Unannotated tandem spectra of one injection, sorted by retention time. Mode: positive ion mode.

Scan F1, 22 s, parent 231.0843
peaks = [(60.085, 1.1), (70.067, 9.0), (96.082, 6.0), (98.059, 1.7), (112.024, 1.1), (114.055, 9.1), (114.091, 2.8), (116.071, 2.4), (124.076, 3.8), (126.092, 2.3), (142.086, 100.0), (143.088, 5.2), (144.087, 1.3), (170.081, 3.7), (229.155, 72.3), (231.083, 2.2)]

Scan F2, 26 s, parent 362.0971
peaks = [(85.029, 13.1), (86.033, 5.5), (97.030, 8.8), (109.028, 8.0), (127.038, 32.9), (145.049, 20.3), (155.028, 6.8), (158.998, 9.1), (182.031, 9.6), (182.995, 6.8), (185.041, 23.3), (189.007, 11.3), (200.042, 11.2), (201.014, 5.8), (203.052, 100.0), (219.018, 11.3), (261.026, 18.1), (279.044, 8.9)]

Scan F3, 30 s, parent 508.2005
peaks = [(120.081, 100.0), (121.084, 6.5), (127.040, 1.7), (131.050, 4.5), (132.053, 1.8), (149.059, 6.2), (166.087, 91.5), (167.091, 10.7)]

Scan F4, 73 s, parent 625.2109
peaks = [(289.943, 1.1), (331.955, 1.9), (351.960, 1.4), (393.972, 2.7), (413.978, 2.0), (415.972, 1.9), (455.988, 2.4), (475.993, 3.2), (477.990, 5.4), (540.007, 12.8), (541.010, 2.1), (558.017, 5.3), (622.029, 100.0), (623.032, 25.6)]

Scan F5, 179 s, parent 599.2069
peaks = [(130.065, 100.0), (131.067, 8.5), (134.045, 44.2), (172.076, 44.9), (173.077, 6.8), (245.086, 2.9), (273.087, 10.3), (291.098, 89.8), (292.105, 17.2), (293.113, 3.6), (315.098, 3.1), (333.108, 19.5), (334.107, 3.7), (417.133, 4.0)]

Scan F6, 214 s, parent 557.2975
peaks = [(70.066, 33.1), (141.102, 61.1), (153.065, 78.4), (169.097, 49.2), (173.074, 49.5), (181.096, 34.8), (201.069, 52.2), (258.124, 100.0), (260.140, 40.9), (272.107, 31.1), (276.135, 76.4), (298.176, 39.2), (318.157, 78.4), (352.142, 30.6), (395.227, 31.9), (421.749, 93.5), (422.250, 51.0), (525.337, 55.2)]

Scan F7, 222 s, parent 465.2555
peaks = [(70.067, 12.7), (156.048, 76.9), (171.112, 10.8), (173.075, 24.9), (173.130, 8.1), (181.096, 11.2), (187.123, 18.8), (199.109, 12.1), (201.069, 19.3), (215.117, 100.0), (216.120, 11.4), (243.113, 26.4), (257.140, 31.0), (260.141, 40.2), (280.165, 12.4), (298.122, 8.2), (298.174, 14.4), (302.159, 24.5)]

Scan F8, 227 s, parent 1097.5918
peaks = [(215.117, 1.9), (260.140, 4.4), (302.161, 4.7), (303.166, 1.1), (525.342, 3.9), (549.300, 1.7), (549.801, 1.2), (666.327, 1.3), (779.412, 1.9), (796.437, 9.6), (797.441, 3.6), (798.438, 1.4), (933.496, 3.4), (934.499, 1.9), (935.497, 1.0), (1080.568, 2.0), (1081.577, 1.2), (1097.591, 100.0)]

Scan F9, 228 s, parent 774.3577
peaks = [(141.101, 21.1), (169.099, 23.3), (215.118, 21.1), (260.140, 55.0), (272.107, 17.2), (302.163, 31.7), (319.191, 19.7), (413.750, 81.3), (414.252, 47.8), (414.756, 19.0), (417.698, 21.2), (513.777, 24.3), (525.340, 16.0), (539.251, 17.0), (549.299, 100.0), (549.801, 86.5), (550.306, 28.1), (729.437, 20.2)]

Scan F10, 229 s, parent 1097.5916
peaks = [(260.138, 3.9), (302.163, 7.5), (303.165, 1.7), (421.689, 1.9), (508.311, 1.8), (525.346, 2.8), (549.302, 5.7), (549.796, 3.8), (550.294, 3.0), (779.419, 2.8), (796.435, 7.4), (797.445, 5.3), (933.495, 4.8), (933.554, 2.1), (934.497, 2.3), (1080.573, 2.1), (1097.594, 100.0)]

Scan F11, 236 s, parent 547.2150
peaks = [(70.066, 11.4), (141.102, 16.3), (169.098, 15.2), (173.074, 14.5), (199.107, 9.1), (201.069, 15.2), (215.118, 21.1), (261.124, 100.0), (272.108, 8.1), (298.176, 9.3), (303.145, 33.5), (365.715, 8.4), (395.232, 8.6), (414.243, 35.7), (414.745, 11.3), (508.314, 8.7), (525.340, 17.1), (547.212, 9.0)]

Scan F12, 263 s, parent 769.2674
peaks = [(137.063, 3.1), (145.048, 5.7), (201.039, 6.7), (203.053, 13.1), (381.104, 2.9), (410.132, 6.2), (411.141, 5.0), (559.191, 2.3), (767.252, 19.0), (769.270, 100.0)]

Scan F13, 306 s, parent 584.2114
peaks = [(137.060, 7.7), (147.045, 8.8), (153.051, 5.4), (167.031, 18.3), (255.063, 11.8), (283.061, 6.2), (315.089, 5.6), (343.082, 100.0), (344.084, 21.7), (345.102, 6.6), (558.014, 7.9)]

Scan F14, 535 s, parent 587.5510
peaks = [(533.261, 8.0), (587.548, 100.0)]

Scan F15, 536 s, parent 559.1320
peaks = [(223.064, 9.5), (225.044, 4.8), (225.060, 6.4), (227.037, 3.9), (286.014, 3.8), (299.063, 3.5), (300.067, 3.1), (301.056, 4.8), (355.073, 3.1), (356.071, 4.5), (357.073, 7.1), (358.068, 3.1), (559.132, 100.0)]

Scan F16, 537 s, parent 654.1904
peaks = [(494.150, 10.6), (496.154, 5.1), (520.128, 6.1), (521.138, 3.7), (522.150, 3.3), (523.136, 2.7), (524.129, 2.5), (537.180, 3.0), (539.241, 4.9), (578.140, 3.2), (594.169, 100.0), (595.173, 31.7), (596.167, 46.3), (597.174, 16.1)]

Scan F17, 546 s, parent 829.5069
peaks = [(184.074, 100.0), (185.077, 7.9), (313.276, 6.1), (333.206, 3.7), (519.302, 5.3), (571.474, 4.8), (573.488, 8.3), (703.402, 22.4), (704.412, 12.9), (705.410, 5.7), (743.439, 19.7), (744.432, 6.6), (783.468, 15.1), (784.457, 3.8), (811.502, 5.8), (827.484, 4.7), (829.512, 19.3)]

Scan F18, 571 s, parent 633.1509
peaks = [(223.067, 8.4), (225.046, 5.3), (225.059, 5.4), (285.010, 3.9), (286.013, 3.4), (287.009, 4.9), (299.063, 7.4), (300.061, 8.0), (301.064, 6.6), (355.072, 9.2), (356.068, 9.7), (357.068, 19.3), (358.073, 4.4), (359.031, 3.7), (359.060, 3.3), (361.026, 3.7), (373.108, 3.1), (633.151, 100.0)]

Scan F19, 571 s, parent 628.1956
peaks = [(91.056, 8.1), (149.045, 10.8), (223.064, 38.2), (224.065, 8.3), (225.042, 15.3), (267.000, 13.8), (281.051, 12.6), (285.011, 33.3), (286.008, 10.4), (297.082, 9.3), (299.062, 35.7), (300.061, 12.3), (355.070, 100.0), (356.071, 38.9), (357.068, 14.9), (359.029, 21.4), (371.099, 18.4), (429.085, 9.8)]

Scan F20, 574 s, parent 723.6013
peaks = [(723.601, 100.0)]

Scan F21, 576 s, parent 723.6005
peaks = [(723.481, 2.2), (723.603, 100.0)]

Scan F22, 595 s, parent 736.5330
peaks = [(120.965, 1.4), (164.003, 2.6), (184.074, 2.8), (575.509, 2.3), (576.509, 2.2), (597.491, 2.4), (599.500, 1.7), (601.518, 2.0), (619.462, 1.4), (736.531, 100.0)]

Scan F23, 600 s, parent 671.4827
peaks = [(149.045, 3.5), (167.055, 4.4), (335.221, 16.9), (336.222, 4.6), (341.025, 5.3), (356.073, 5.4), (357.072, 4.6), (359.028, 6.3), (360.031, 4.2), (361.024, 8.3), (365.104, 5.8), (391.250, 5.4), (573.486, 3.8), (581.378, 8.5), (582.376, 6.5), (669.467, 8.4), (671.485, 100.0)]

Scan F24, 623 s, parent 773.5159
peaks = [(86.098, 4.0), (184.074, 100.0), (185.077, 4.0), (495.298, 10.8), (519.293, 4.8), (656.515, 4.4), (773.519, 64.6)]

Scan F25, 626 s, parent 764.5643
peaks = [(184.072, 1.9), (185.074, 0.6), (482.306, 0.6), (764.565, 100.0)]

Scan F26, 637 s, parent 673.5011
peaks = [(207.097, 4.2), (261.219, 4.3), (263.127, 4.0), (335.148, 5.6), (433.290, 5.5), (449.250, 5.7), (543.366, 100.0), (544.372, 29.6), (545.377, 8.0), (573.486, 5.7), (574.488, 4.8), (585.413, 42.2), (586.416, 21.3), (587.412, 5.7), (655.489, 15.6), (656.494, 7.0), (671.490, 21.3), (673.502, 30.2)]

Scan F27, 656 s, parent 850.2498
peaks = [(149.044, 10.0), (223.063, 23.4), (281.051, 10.2), (285.006, 17.6), (297.081, 13.4), (299.062, 31.9), (300.064, 9.4), (341.018, 8.0), (355.070, 100.0), (356.071, 33.3), (357.070, 18.4), (358.068, 7.5), (359.027, 33.3), (360.027, 13.0), (371.102, 37.3), (372.102, 19.7), (429.089, 31.7), (445.121, 12.7)]

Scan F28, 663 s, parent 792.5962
peaks = [(184.074, 7.6), (789.539, 4.2), (792.598, 100.0)]

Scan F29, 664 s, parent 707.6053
peaks = [(365.105, 0.6), (705.491, 0.5), (705.591, 1.4), (707.605, 100.0)]

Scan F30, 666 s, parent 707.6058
peaks = [(203.054, 3.4), (365.103, 3.4), (366.111, 2.8), (705.503, 3.5), (705.595, 19.0), (707.605, 100.0)]

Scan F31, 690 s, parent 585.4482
peaks = [(585.450, 100.0)]

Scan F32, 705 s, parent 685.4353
peaks = [(685.436, 100.0)]

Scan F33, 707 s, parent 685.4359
peaks = [(685.436, 100.0)]

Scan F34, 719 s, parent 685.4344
peaks = [(90.977, 2.0), (615.497, 58.4), (616.500, 17.7), (617.503, 4.5), (685.437, 100.0)]

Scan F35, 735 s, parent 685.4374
peaks = [(685.434, 100.0)]

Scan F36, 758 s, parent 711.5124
peaks = [(90.975, 3.5), (643.529, 100.0), (644.531, 48.6), (645.532, 18.2)]

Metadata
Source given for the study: food metagenome
Instrument: maXis
Study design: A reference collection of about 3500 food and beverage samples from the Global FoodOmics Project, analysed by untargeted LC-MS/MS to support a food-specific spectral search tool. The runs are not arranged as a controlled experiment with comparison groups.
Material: food and beverage
Method: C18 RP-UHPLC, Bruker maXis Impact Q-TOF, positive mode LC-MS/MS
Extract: ethanol
Project: Global Foodomics dataset 3500
